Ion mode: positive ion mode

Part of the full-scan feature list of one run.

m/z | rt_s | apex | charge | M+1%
145.933 | 6 | 3.1e1 | - | -
114.967 | 6 | 1.5e1 | - | -
112.959 | 7 | 1.4e1 | - | -
135.948 | 10 | 1.1e1 | - | -
139.964 | 10 | 1.4e1 | - | -
117.936 | 11 | 2.4e1 | - | -
114.968 | 12 | 1.6e1 | - | -
258.893 | 13 | 1.5e1 | - | -
111.025 | 13 | 1.2e1 | - | -
107.949 | 15 | 1.0e1 | - | -
145.930 | 16 | 2.7e1 | - | -
241.885 | 17 | 2.1e1 | - | -
159.966 | 17 | 1.3e1 | - | -
118.945 | 17 | 1.0e1 | - | -
135.948 | 18 | 1.7e1 | - | -
281.057 | 18 | 9.2e0 | - | -
118.940 | 19 | 1.3e1 | - | -
142.963 | 19 | 1.4e1 | - | -
182.976 | 21 | 1.4e1 | - | -
143.962 | 21 | 2.9e1 | - | -
117.937 | 22 | 2.9e1 | - | -
111.030 | 23 | 1.0e1 | - | -
107.956 | 23 | 1.0e1 | - | -
186.956 | 24 | 3.0e1 | - | -
139.967 | 26 | 1.8e1 | - | -
118.945 | 26 | 1.6e1 | - | -
112.960 | 28 | 1.2e1 | - | -
145.936 | 29 | 2.9e1 | - | -
139.027 | 29 | 1.0e1 | - | -
111.028 | 30 | 1.0e1 | - | -
139.966 | 31 | 1.5e1 | - | -
102.094 | 31 | 1.1e1 | - | -
142.966 | 32 | 1.4e1 | - | -
241.886 | 33 | 1.8e1 | - | -
128.954 | 35 | 4.5e1 | - | -
145.933 | 35 | 3.1e1 | - | -
117.936 | 36 | 3.4e1 | - | -
135.945 | 37 | 1.9e1 | - | -
118.944 | 37 | 1.8e1 | - | -
142.961 | 38 | 1.5e1 | - | -
107.952 | 38 | 1.4e1 | - | -
143.958 | 39 | 2.7e1 | - | -
128.952 | 39 | 5.2e1 | - | -
143.963 | 40 | 2.3e1 | - | -
112.109 | 40 | 9.1e0 | - | -
146.165 | 41 | 3.8e1 | - | -
146.168 | 42 | 2.4e1 | - | -
446.832 | 42 | 5.0e1 | - | -
443.870 | 42 | 4.6e1 | - | -
296.943 | 42 | 4.5e1 | - | -
117.946 | 42 | 4.3e1 | - | -
612.891 | 42 | 4.2e1 | - | -
123.041 | 42 | 4.1e1 | - | -
105.004 | 42 | 3.4e1 | - | -
185.964 | 42 | 3.0e1 | - | -
149.960 | 42 | 2.7e1 | - | -
153.037 | 42 | 2.6e1 | - | -
869.820 | 42 | 2.2e1 | - | -
367.877 | 42 | 1.7e1 | - | -
269.951 | 43 | 5.2e1 | - | -
557.855 | 43 | 4.4e1 | - | -
481.860 | 43 | 4.4e1 | - | -
386.908 | 43 | 4.3e1 | - | -
263.938 | 43 | 3.8e1 | - | -
556.855 | 43 | 3.6e1 | - | -
442.871 | 43 | 3.6e1 | - | -
529.858 | 43 | 3.3e1 | - | -
452.896 | 43 | 3.2e1 | - | -
680.844 | 43 | 2.3e1 | - | -
245.871 | 43 | 1.6e1 | - | -
727.875 | 43 | 1.5e1 | - | -
588.819 | 43 | 1.5e1 | - | -
816.748 | 43 | 1.5e1 | - | -
561.814 | 43 | 1.4e1 | - | -
100.027 | 43 | 4.8e1 | - | -
244.870 | 43 | 4.7e1 | - | -
133.001 | 43 | 4.1e1 | - | -
152.038 | 43 | 3.1e1 | - | -
116.989 | 43 | 3.0e1 | - | -
243.017 | 43 | 2.9e1 | - | -
110.679 | 43 | 1.8e1 | - | -
1215.427 | 46 | 3.8e1 | - | -
1251.413 | 47 | 4.9e1 | - | -
1536.280 | 47 | 4.7e1 | - | -
426.821 | 47 | 4.6e1 | - | -
866.587 | 47 | 5.0e1 | - | -
992.514 | 48 | 5.0e1 | - | -
1012.487 | 48 | 3.9e1 | - | -
133.062 | 50 | 4.9e1 | - | -
116.033 | 50 | 2.6e1 | - | -
321.945 | 51 | 2.9e1 | - | -
252.974 | 52 | 2.6e1 | - | -
203.056 | 53 | 3.8e1 | - | -
202.954 | 54 | 1.3e1 | - | -
166.913 | 54 | 1.4e1 | - | -
130.970 | 55 | 1.5e1 | - | -
193.070 | 55 | 5.1e1 | - | -
441.102 | 56 | 5.1e1 | - | -
448.170 | 56 | 4.7e1 | - | -
109.029 | 56 | 4.6e1 | - | -
884.758 | 57 | 2.2e1 | - | -
143.040 | 57 | 1.8e1 | - | -
136.064 | 57 | 4.9e1 | - | -
414.048 | 57 | 4.4e1 | - | -
264.025 | 57 | 3.6e1 | - | -
115.042 | 57 | 2.8e1 | - | -
133.060 | 57 | 2.6e1 | - | -
175.110 | 57 | 2.2e1 | - | -
673.184 | 58 | 4.9e1 | - | -
577.109 | 58 | 4.4e1 | - | -
797.136 | 58 | 3.8e1 | - | -
146.091 | 58 | 3.7e1 | - | -
354.104 | 58 | 2.8e1 | - | -
531.065 | 59 | 5.0e1 | - | -
363.003 | 59 | 2.7e1 | - | -
775.141 | 59 | 2.3e1 | - | -
494.015 | 59 | 1.9e1 | - | -
533.071 | 59 | 3.9e1 | - | -
210.946 | 59 | 3.0e1 | - | -
553.066 | 59 | 2.7e1 | - | -
174.893 | 59 | 2.3e1 | - | -
519.008 | 60 | 2.3e1 | - | -
486.048 | 60 | 2.1e1 | - | -
230.993 | 60 | 1.9e1 | - | -
517.994 | 60 | 1.5e1 | - | -
495.021 | 61 | 4.4e1 | - | -
105.111 | 61 | 9.1e0 | - | -
523.989 | 62 | 9.3e0 | - | -
219.029 | 63 | 1.1e1 | - | -
189.044 | 63 | 1.6e1 | - | -
265.017 | 64 | 2.3e1 | - | -
277.034 | 64 | 4.1e1 | - | -
305.136 | 64 | 1.3e1 | - | -
130.965 | 64 | 1.0e1 | - | -
144.986 | 64 | 1.0e1 | - | -
394.983 | 64 | 1.0e1 | - | -
115.042 | 65 | 1.5e1 | - | -
157.018 | 66 | 3.0e1 | - | -
229.978 | 66 | 2.1e1 | - | -
159.950 | 66 | 1.6e1 | - | -
494.016 | 66 | 1.2e1 | - | -
247.045 | 67 | 4.8e1 | - | -
205.954 | 67 | 2.9e1 | - | -
334.969 | 67 | 2.3e1 | - | -
286.925 | 67 | 1.8e1 | - | -
348.074 | 68 | 2.8e1 | - | -
139.034 | 69 | 2.3e1 | - | -
362.997 | 70 | 3.6e1 | - | -
147.080 | 70 | 2.4e1 | - | -
158.965 | 70 | 1.7e1 | - | -
114.970 | 71 | 1.1e1 | - | -
145.965 | 71 | 1.3e1 | - | -
152.059 | 73 | 1.1e1 | - | -
247.043 | 74 | 3.7e1 | - | -
130.971 | 74 | 2.7e1 | - | -
127.040 | 74 | 1.3e1 | - | -
141.959 | 75 | 4.5e1 | 1 | 14
514.131 | 75 | 1.7e1 | - | -
186.971 | 75 | 1.1e1 | - | -
397.041 | 76 | 1.0e1 | - | -
152.058 | 77 | 3.6e1 | - | -
460.199 | 77 | 2.7e1 | - | -
217.958 | 77 | 1.5e1 | - | -
169.991 | 77 | 1.5e1 | - | -
114.975 | 77 | 1.2e1 | - | -
157.014 | 78 | 2.2e1 | - | -
136.063 | 78 | 4.4e1 | - | -
101.021 | 78 | 1.8e1 | - | -
406.997 | 78 | 1.4e1 | - | -
220.101 | 78 | 9.2e0 | - | -
261.064 | 79 | 3.7e1 | - | -
129.017 | 79 | 1.0e1 | - | -
189.043 | 79 | 1.7e1 | - | -
124.039 | 80 | 2.4e1 | - | -
275.993 | 80 | 2.3e1 | - | -
152.061 | 80 | 1.5e1 | - | -
128.954 | 80 | 3.0e1 | - | -
175.116 | 81 | 1.2e1 | - | -
382.074 | 81 | 9.1e0 | - | -
169.014 | 82 | 5.0e1 | - | -
283.938 | 83 | 1.5e1 | - | -
145.954 | 83 | 1.1e1 | - | -
113.962 | 84 | 2.6e1 | - | -
158.963 | 84 | 4.1e1 | - | -
117.938 | 84 | 1.2e1 | - | -
433.973 | 85 | 2.4e1 | - | -
273.941 | 85 | 2.4e1 | - | -
231.013 | 85 | 2.7e1 | - | -
191.022 | 85 | 2.1e1 | - | -
303.977 | 85 | 1.7e1 | - | -
115.039 | 86 | 1.0e1 | - | -
305.981 | 86 | 1.0e1 | - | -
104.054 | 86 | 3.6e1 | - | -
435.968 | 86 | 3.3e1 | - | -
285.968 | 86 | 1.9e1 | - | -
283.957 | 86 | 1.7e1 | - | -
123.058 | 86 | 1.0e1 | - | -
269.968 | 87 | 4.6e1 | - | -
401.953 | 87 | 2.5e1 | - | -
431.961 | 87 | 2.1e1 | - | -
145.016 | 87 | 1.2e1 | - | -
322.581 | 87 | 9.1e0 | - | -
268.965 | 87 | 1.4e1 | - | -
123.055 | 88 | 1.2e1 | - | -
308.097 | 88 | 2.9e1 | - | -
261.059 | 88 | 2.8e1 | - | -
147.074 | 88 | 1.3e1 | - | -
143.036 | 89 | 4.7e1 | - | -
673.176 | 90 | 4.4e1 | 1 | 25
189.124 | 90 | 3.3e1 | - | -
643.183 | 90 | 2.2e1 | - | -
106.054 | 90 | 1.1e1 | - | -
338.095 | 90 | 4.8e1 | - | -
406.148 | 90 | 4.6e1 | - | -
322.582 | 90 | 3.1e1 | - | -
435.983 | 90 | 3.0e1 | - | -
347.979 | 90 | 2.3e1 | - | -
187.113 | 90 | 2.2e1 | - | -
568.147 | 90 | 2.0e1 | - | -
189.037 | 90 | 1.1e1 | - | -
175.027 | 91 | 4.9e1 | - | -
391.987 | 91 | 4.9e1 | - | -
248.038 | 91 | 2.7e1 | - | -
433.979 | 91 | 2.3e1 | - | -
643.169 | 91 | 1.8e1 | - | -
514.127 | 91 | 1.6e1 | - | -
332.144 | 91 | 1.5e1 | - | -
431.950 | 91 | 1.2e1 | - | -
335.948 | 91 | 4.4e1 | - | -
201.956 | 91 | 3.9e1 | - | -
323.084 | 91 | 2.1e1 | - | -
391.002 | 91 | 1.4e1 | - | -
189.043 | 91 | 1.0e1 | - | -
348.070 | 92 | 3.5e1 | - | -
201.960 | 92 | 3.6e1 | - | -
247.043 | 92 | 1.5e1 | - | -
155.976 | 92 | 1.0e1 | - | -
148.063 | 93 | 1.6e1 | - | -
346.130 | 93 | 1.9e1 | - | -
143.957 | 94 | 1.9e1 | - | -
166.078 | 94 | 1.2e1 | - | -
153.041 | 95 | 1.2e1 | - | -
113.967 | 96 | 3.3e1 | - | -
256.133 | 96 | 1.9e1 | - | -
130.051 | 97 | 4.2e1 | - | -
337.088 | 97 | 1.1e1 | - | -
117.934 | 97 | 1.3e1 | - | -
365.112 | 97 | 1.2e1 | - | -
142.965 | 97 | 1.0e1 | - | -
228.970 | 98 | 5.1e1 | - | -
112.958 | 98 | 1.1e1 | - | -
263.963 | 98 | 1.0e1 | - | -
170.082 | 99 | 1.4e1 | - | -
322.585 | 99 | 1.0e1 | 2 | 60
129.017 | 100 | 1.5e1 | - | -
643.184 | 100 | 1.0e1 | - | -
202.960 | 102 | 1.1e1 | - | -
124.051 | 103 | 3.6e1 | - | -
259.950 | 103 | 1.4e1 | - | -
514.126 | 103 | 1.3e1 | - | -
121.063 | 104 | 2.0e1 | - | -
186.959 | 104 | 1.9e1 | - | -
147.048 | 104 | 1.4e1 | - | -
261.061 | 105 | 1.1e1 | - | -
127.042 | 105 | 1.0e1 | - | -
322.590 | 105 | 2.6e1 | - | -
113.964 | 107 | 3.7e1 | - | -
117.936 | 107 | 2.1e1 | - | -
143.960 | 108 | 2.4e1 | - | -
135.948 | 108 | 1.2e1 | - | -
145.930 | 108 | 2.0e1 | - | -
348.065 | 109 | 1.3e1 | - | -
385.082 | 110 | 4.4e1 | - | -
148.058 | 110 | 1.3e1 | - | -
313.569 | 110 | 2.1e1 | - | -
696.080 | 110 | 2.1e1 | - | -
114.975 | 111 | 1.3e1 | - | -
186.961 | 112 | 2.4e1 | - | -
229.157 | 112 | 3.8e1 | - | -
119.050 | 114 | 4.3e1 | - | -
298.570 | 114 | 3.9e1 | 2 | 44
269.571 | 114 | 3.2e1 | - | -
275.564 | 114 | 3.2e1 | - | -
241.154 | 114 | 2.6e1 | - | -
213.982 | 114 | 2.6e1 | - | -
269.164 | 114 | 4.2e1 | - | -
217.953 | 114 | 3.3e1 | - | -
328.158 | 114 | 2.5e1 | - | -
308.584 | 114 | 2.1e1 | - | -
814.253 | 114 | 1.8e1 | - | -
189.960 | 115 | 4.9e1 | - | -
221.094 | 115 | 1.2e1 | - | -
287.980 | 115 | 1.1e1 | - | -
241.161 | 115 | 3.6e1 | - | -
115.966 | 116 | 1.2e1 | - | -
142.056 | 116 | 9.1e0 | - | -
170.047 | 116 | 3.7e1 | - | -
139.986 | 117 | 9.6e0 | - | -
114.969 | 118 | 1.0e1 | - | -
133.106 | 119 | 4.7e1 | - | -
260.162 | 119 | 3.3e1 | - | -
121.067 | 120 | 2.0e1 | - | -
128.953 | 121 | 4.7e1 | - | -
219.134 | 121 | 2.1e1 | - | -
241.154 | 121 | 2.2e1 | - | -
311.135 | 121 | 1.8e1 | - | -
703.128 | 121 | 1.2e1 | - | -
112.957 | 121 | 9.1e0 | - | -
143.961 | 122 | 1.5e1 | - | -
233.150 | 122 | 3.0e1 | - | -
288.205 | 123 | 2.2e1 | - | -
115.968 | 125 | 1.2e1 | - | -
111.023 | 126 | 2.0e1 | - | -
143.960 | 127 | 1.5e1 | - | -
117.937 | 127 | 1.1e1 | - | -
241.157 | 128 | 1.8e1 | - | -
275.112 | 129 | 2.1e1 | - | -
114.968 | 130 | 1.5e1 | - | -
139.025 | 130 | 9.1e0 | - | -
203.142 | 131 | 1.4e1 | - | -
384.017 | 132 | 1.6e1 | - | -
111.020 | 132 | 2.3e1 | - | -
132.104 | 133 | 1.2e1 | - | -
114.974 | 134 | 1.4e1 | - | -
128.955 | 135 | 5.1e1 | - | -
399.127 | 136 | 1.0e1 | - | -
139.022 | 136 | 9.6e0 | - | -
159.963 | 137 | 9.1e0 | - | -
160.079 | 138 | 1.5e1 | - | -
114.971 | 138 | 1.5e1 | - | -
538.136 | 140 | 3.9e1 | - | -
388.218 | 140 | 1.3e1 | - | -
111.988 | 141 | 1.1e1 | - | -
189.123 | 141 | 1.7e1 | - | -
154.993 | 142 | 1.3e1 | - | -
169.979 | 142 | 1.1e1 | - | -
186.960 | 143 | 3.4e1 | - | -
112.018 | 143 | 1.1e1 | - | -
325.101 | 143 | 1.0e1 | - | -
139.026 | 143 | 1.3e1 | - | -
145.936 | 144 | 2.5e1 | - | -
217.156 | 144 | 2.7e1 | - | -
114.974 | 146 | 1.6e1 | - | -
156.969 | 146 | 1.1e1 | - | -
305.126 | 146 | 5.0e1 | - | -
322.092 | 146 | 1.0e1 | - | -
117.936 | 148 | 1.2e1 | - | -
111.984 | 148 | 1.5e1 | - | -
247.132 | 149 | 4.2e1 | - | -
116.073 | 151 | 1.3e1 | - | -
143.960 | 152 | 1.3e1 | - | -
117.935 | 152 | 9.1e0 | - | -
114.968 | 152 | 1.6e1 | - | -
112.958 | 154 | 1.4e1 | - | -
103.054 | 154 | 3.4e1 | - | -
149.064 | 154 | 3.0e1 | - | -
452.179 | 155 | 1.6e1 | - | -
389.212 | 155 | 1.1e1 | - | -
115.964 | 156 | 1.7e1 | - | -
137.059 | 157 | 3.7e1 | - | -
368.100 | 158 | 5.0e1 | - | -
186.960 | 158 | 3.0e1 | - | -
145.932 | 158 | 2.0e1 | - | -
112.019 | 159 | 1.0e1 | - | -
404.153 | 159 | 4.9e1 | - | -
112.964 | 159 | 2.0e1 | - | -
117.938 | 159 | 1.5e1 | - | -
115.969 | 159 | 1.2e1 | - | -
236.945 | 159 | 9.1e0 | - | -
384.116 | 160 | 4.1e1 | - | -
203.142 | 160 | 2.8e1 | - | -
139.023 | 160 | 1.1e1 | - | -
169.055 | 160 | 1.1e1 | - | -
370.003 | 160 | 5.2e1 | - | -
155.038 | 160 | 1.8e1 | - | -
100.509 | 160 | 1.0e1 | - | -
355.103 | 161 | 1.6e1 | - | -
111.020 | 162 | 2.6e1 | - | -
145.936 | 162 | 2.2e1 | - | -
131.970 | 162 | 9.1e0 | - | -
422.164 | 163 | 2.9e1 | - | -
258.891 | 163 | 1.2e1 | - | -
159.964 | 163 | 9.1e0 | - | -
171.994 | 164 | 1.3e1 | - | -
173.131 | 165 | 1.5e1 | - | -
159.960 | 166 | 9.1e0 | - | -
158.080 | 167 | 9.1e0 | - | -
219.049 | 168 | 1.4e1 | - | -
158.009 | 168 | 9.1e0 | - | -
422.149 | 169 | 1.0e1 | - | -
112.020 | 170 | 9.5e0 | - | -
346.201 | 171 | 1.0e1 | - | -
111.985 | 172 | 1.9e1 | - | -
169.977 | 172 | 9.1e0 | - | -
233.153 | 172 | 4.1e1 | - | -
158.011 | 173 | 9.1e0 | - | -
112.955 | 173 | 9.1e0 | - | -
189.126 | 174 | 2.1e1 | - | -
117.938 | 174 | 1.2e1 | - | -
241.889 | 174 | 1.0e1 | - | -
